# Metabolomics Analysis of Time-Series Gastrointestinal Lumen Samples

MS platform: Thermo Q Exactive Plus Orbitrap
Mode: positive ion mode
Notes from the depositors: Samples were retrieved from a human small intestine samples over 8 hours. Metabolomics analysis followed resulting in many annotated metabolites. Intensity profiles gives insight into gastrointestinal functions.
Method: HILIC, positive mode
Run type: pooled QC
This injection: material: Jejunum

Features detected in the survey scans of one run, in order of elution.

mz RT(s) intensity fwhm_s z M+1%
367.1220 510 1.1e6 2 1 12
76.0394 510 8.5e5 1 - -
325.1491 510 5.1e5 3 - -
142.0042 510 2.2e5 53 - -
337.1113 511 1.9e6 3 1 14
202.0691 511 9.2e5 3 - -
276.1196 511 8.4e5 3 - -
155.0930 511 4.5e5 6 - -
258.1107 511 4.3e5 3 - -
303.1672 511 3.8e5 3 - -
318.1668 511 2.8e5 7 - -
120.0035 511 2.5e5 3 - -
401.2037 511 2.2e5 3 - -
162.0764 511 2.7e5 7 - -
352.1986 511 2.5e5 8 - -
122.0967 512 8.1e5 30 - -
206.1028 512 6.2e5 7 - -
305.0850 512 5.6e5 2 - -
176.0921 512 4.5e5 3 - -
406.1328 512 4.0e5 3 - -
114.1110 512 3.1e5 42 - -
367.1615 512 2.9e5 4 - -
302.1240 512 2.8e5 4 - -
311.1333 512 2.0e6 3 1 10
381.0802 512 6.7e5 7 1 12
328.1609 512 2.6e5 2 - -
289.1514 513 1.5e6 3 1 10
127.0392 513 1.1e6 1 1 9
418.1564 513 7.7e5 3 1 17
97.0286 513 7.4e5 1 - -
214.1467 513 6.7e5 7 - -
268.1274 513 5.4e5 3 - -
91.2745 513 3.1e5 5 - -
439.1432 513 2.4e5 2 - -
325.1136 513 1.7e6 3 1 11
85.0286 513 1.2e6 3 - -
180.0871 513 6.0e5 6 - -
289.0926 513 5.0e5 3 - -
198.0979 513 3.9e5 3 - -
610.2442 513 2.2e5 3 - -
